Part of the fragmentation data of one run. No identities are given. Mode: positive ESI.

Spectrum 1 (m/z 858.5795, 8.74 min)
{"moz": [858.5798, 855.5682, 838.5540, 800.5178, 799.5102, 676.5186, 675.5181, 601.5149, 576.5126, 575.5064, 284.0235, 283.0188, 185.0769, 184.0735], "i": [140, 48, 42, 52, 198, 82, 121, 133, 49, 149, 81, 571, 72, 999]}

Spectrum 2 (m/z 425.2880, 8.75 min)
{"moz": [425.2877, 184.0732], "i": [999, 103]}

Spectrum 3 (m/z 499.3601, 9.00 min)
{"moz": [499.3612, 497.2743, 184.0719], "i": [999, 39, 54]}

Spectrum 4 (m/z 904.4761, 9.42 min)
{"moz": [904.4789, 888.5908, 822.5658, 786.4994, 604.5401, 603.5342, 602.5253, 306.9837, 305.9798, 289.9827, 220.0359, 184.0741, 146.9817, 104.1072], "i": [442, 54, 65, 92, 262, 634, 52, 251, 999, 70, 59, 161, 67, 60]}

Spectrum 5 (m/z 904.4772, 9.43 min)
{"moz": [904.4799, 604.5394, 603.5334, 601.5172, 307.9836, 306.9833, 305.9802, 303.9868, 286.9923, 265.2539, 220.0375, 188.0914, 184.0735, 104.1083], "i": [440, 311, 669, 68, 57, 154, 999, 59, 74, 56, 72, 59, 282, 48]}

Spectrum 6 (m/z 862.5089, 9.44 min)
{"moz": [806.5579, 805.5519, 804.5481, 746.4807, 745.4766, 621.4866, 602.5313, 601.5124, 600.5027, 599.5012, 263.2403, 262.0503, 184.0738, 146.9818], "i": [97, 320, 511, 91, 207, 133, 72, 186, 254, 584, 78, 150, 999, 164]}

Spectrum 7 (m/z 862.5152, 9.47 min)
{"moz": [862.5085, 860.5861, 806.5541, 805.5587, 804.5503, 746.4761, 745.4785, 621.4878, 601.5115, 600.5074, 599.5037, 185.0793, 184.0736, 146.9829], "i": [58, 66, 78, 149, 376, 72, 152, 135, 92, 281, 501, 56, 999, 130]}

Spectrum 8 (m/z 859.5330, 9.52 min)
{"moz": [857.5607, 857.5182, 805.5500, 804.5521, 745.4724, 621.4835, 601.5116, 600.5070, 599.5021, 337.2735, 283.0180, 263.2416, 262.0501, 184.0733], "i": [61, 71, 65, 281, 123, 122, 145, 461, 981, 93, 220, 83, 65, 999]}

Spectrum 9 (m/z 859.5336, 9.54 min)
{"moz": [805.5440, 804.5505, 745.4797, 621.4859, 601.5129, 600.5062, 599.5019, 283.0194, 263.2378, 262.0549, 185.0789, 184.0733, 146.9814, 95.0862], "i": [63, 252, 105, 105, 151, 398, 932, 268, 93, 53, 63, 999, 109, 57]}

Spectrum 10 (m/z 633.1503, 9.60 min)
{"moz": [633.1497, 361.0247, 358.0730, 357.0699, 356.0703, 355.0678, 343.0194, 301.0614, 287.0067, 281.0536, 268.9961, 225.0602, 224.0663, 223.0632], "i": [999, 28, 31, 82, 27, 74, 24, 22, 39, 32, 47, 47, 41, 74]}

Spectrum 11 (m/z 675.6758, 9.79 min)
{"moz": [339.3434, 338.3412, 322.3224, 321.3145, 303.3065, 185.0769, 184.0737, 135.1165, 128.1094, 124.9999, 111.1177, 100.0754, 97.1026, 95.0857], "i": [70, 427, 42, 115, 89, 71, 999, 44, 31, 36, 32, 28, 50, 49]}

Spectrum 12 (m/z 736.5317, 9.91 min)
{"moz": [736.5328, 695.4698, 601.5186, 599.5003, 597.4841, 576.5064, 482.3120, 433.2289, 339.2864, 307.2807, 306.2789, 184.0741, 164.0081, 120.9655], "i": [999, 7, 45, 12, 11, 10, 11, 5, 5, 7, 48, 14, 13, 8]}

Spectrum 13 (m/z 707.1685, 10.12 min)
{"moz": [707.1688, 705.5320, 691.4302, 606.4778, 593.4542, 571.4728, 564.4974, 563.5014, 467.3727, 355.0693, 185.0771, 184.0737, 123.1184, 97.1007], "i": [999, 59, 72, 66, 111, 75, 80, 351, 98, 86, 83, 724, 60, 69]}

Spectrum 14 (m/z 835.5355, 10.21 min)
{"moz": [577.5100, 576.5075, 575.5041, 574.4926, 573.4888, 313.2734, 263.2365, 239.2365, 184.0730, 175.1491, 163.1457, 137.1316, 97.1006, 95.0880], "i": [149, 458, 999, 47, 71, 78, 50, 47, 441, 31, 20, 34, 23, 38]}

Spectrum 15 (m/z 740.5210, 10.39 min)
{"moz": [740.5186, 698.4787, 697.4774, 603.5338, 601.5168, 600.5032, 599.5016, 578.5225, 577.5196, 307.2837, 306.2793, 184.0723, 164.0080, 120.9661], "i": [552, 179, 345, 326, 259, 245, 562, 182, 465, 322, 999, 162, 901, 357]}

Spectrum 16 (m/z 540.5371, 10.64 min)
{"moz": [540.5354, 538.2960, 312.2961, 311.2960, 299.3042, 285.2972, 284.2952, 283.2654, 282.2788, 281.2961, 257.2693, 256.2632, 184.0734, 102.0915], "i": [999, 47, 125, 611, 59, 82, 340, 270, 382, 80, 163, 594, 55, 66]}

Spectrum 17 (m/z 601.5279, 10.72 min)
{"moz": [601.5292, 599.5107, 599.4576, 599.3062, 557.4943, 173.0762, 149.1332, 121.1031, 95.0844], "i": [999, 39, 22, 19, 19, 19, 25, 20, 32]}

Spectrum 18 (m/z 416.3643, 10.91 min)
{"moz": [416.3642, 414.2950, 191.1080, 163.0160, 152.0799, 151.0748, 150.0675, 135.0800, 124.9966, 119.0852], "i": [243, 74, 161, 54, 247, 999, 191, 92, 56, 74]}

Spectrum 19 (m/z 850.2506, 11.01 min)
{"moz": [429.0909, 372.1024, 371.1022, 360.0298, 359.0284, 357.0683, 356.0707, 355.0701, 341.0182, 299.0626, 285.0109, 281.0511, 266.9995, 223.0643], "i": [197, 113, 283, 87, 210, 220, 288, 999, 186, 184, 125, 185, 93, 220]}

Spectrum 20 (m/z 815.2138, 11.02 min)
{"moz": [359.0302, 356.0721, 355.0703, 341.0220, 300.0615, 299.0616, 285.0107, 282.0508, 281.0526, 239.0963, 221.0861, 184.0740, 149.0452, 147.0660], "i": [170, 311, 999, 173, 158, 403, 211, 160, 398, 184, 226, 235, 244, 177]}

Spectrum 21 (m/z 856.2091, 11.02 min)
{"moz": [856.2085, 575.4990, 431.0881, 373.0976, 371.0986, 359.0715, 358.0690, 357.0673, 356.0696, 355.0733, 299.0629, 283.0191, 281.0528, 223.0605], "i": [999, 149, 112, 130, 113, 76, 164, 446, 321, 276, 82, 751, 147, 115]}

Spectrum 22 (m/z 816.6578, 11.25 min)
{"moz": [656.6094, 655.6053, 654.6028, 638.6019, 637.5949, 636.5932, 618.5840, 600.5756, 502.3235, 298.2758, 280.2638, 263.2363, 262.2526, 184.0729], "i": [89, 301, 563, 148, 410, 999, 150, 127, 108, 281, 304, 88, 233, 327]}

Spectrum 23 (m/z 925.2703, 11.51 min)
{"moz": [445.1193, 430.0877, 429.0894, 372.1031, 371.1012, 359.0304, 357.0700, 356.0699, 355.0703, 342.0180, 341.0172, 299.0643, 281.0506, 223.0641], "i": [163, 165, 325, 131, 437, 239, 210, 236, 999, 116, 241, 169, 153, 202]}

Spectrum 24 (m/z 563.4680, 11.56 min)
{"moz": [561.3981, 310.3103, 293.1770, 282.2840, 262.2514, 238.1146, 237.1126, 219.0986, 210.1210, 209.1172, 191.1045, 181.0509, 153.0538, 141.0906], "i": [147, 136, 47, 127, 63, 115, 656, 41, 106, 999, 44, 67, 42, 48]}

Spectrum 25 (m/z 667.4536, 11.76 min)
{"moz": [667.4532, 665.3030, 664.4756, 209.0793], "i": [999, 36, 33, 41]}

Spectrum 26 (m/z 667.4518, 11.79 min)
{"moz": [667.4518, 665.4323, 664.4299, 311.2921, 207.0968], "i": [999, 51, 51, 66, 35]}

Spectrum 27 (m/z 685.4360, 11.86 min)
{"moz": [685.4357], "i": [999]}

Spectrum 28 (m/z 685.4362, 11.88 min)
{"moz": [685.4360], "i": [999]}

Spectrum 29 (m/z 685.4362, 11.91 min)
{"moz": [685.4360], "i": [999]}

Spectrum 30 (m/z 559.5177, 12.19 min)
{"moz": [559.5155, 557.4776, 557.4231, 557.3293, 235.1343, 209.0792, 123.0449, 117.9605], "i": [999, 35, 36, 29, 35, 34, 35, 42]}

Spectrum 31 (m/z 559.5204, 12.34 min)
{"moz": [559.5156, 557.4864, 557.4095, 121.0614], "i": [999, 61, 57, 61]}

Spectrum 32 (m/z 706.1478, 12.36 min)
{"moz": [706.4815, 706.1470, 705.5309], "i": [999, 849, 43]}

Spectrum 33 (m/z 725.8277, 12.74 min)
{"moz": [725.8290, 723.3984, 687.4411, 686.4354, 685.4344, 603.5352, 325.1580], "i": [999, 58, 42, 228, 478, 56, 42]}

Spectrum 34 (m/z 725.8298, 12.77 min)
{"moz": [725.8314, 687.4468, 686.4377, 685.4377, 591.4957, 137.0565], "i": [999, 38, 259, 444, 52, 39]}

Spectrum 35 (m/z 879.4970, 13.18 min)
{"moz": [879.4957, 808.5730, 807.5672, 748.4996, 624.5032, 623.5023, 602.5235, 601.5207, 336.9294, 305.0020, 287.9954, 286.9908, 283.0190, 146.9830], "i": [999, 57, 82, 41, 45, 44, 47, 127, 36, 85, 63, 996, 522, 38]}

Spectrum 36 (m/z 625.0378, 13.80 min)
{"moz": [623.0315, 622.0286, 558.0168, 540.0061, 477.9897, 475.9946, 455.9885, 393.9713], "i": [173, 999, 35, 113, 43, 24, 21, 24]}

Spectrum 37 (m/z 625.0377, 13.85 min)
{"moz": [623.0316, 622.0286, 558.0162, 540.0057, 477.9903, 475.9934, 393.9701], "i": [177, 999, 37, 109, 38, 24, 24]}

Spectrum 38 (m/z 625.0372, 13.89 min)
{"moz": [623.0314, 622.0286, 558.0168, 540.0068, 477.9887, 475.9940, 393.9707], "i": [175, 999, 39, 107, 45, 24, 23]}

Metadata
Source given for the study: food metagenome
Mass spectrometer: maXis
Preparation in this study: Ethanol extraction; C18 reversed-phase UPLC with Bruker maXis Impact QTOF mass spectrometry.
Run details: method: C18 RP-UPLC, Bruker maXis Impact QTOF; material: food; extract: ethanol
Title: ONR - Human Diet - QTOF
Keywords: food
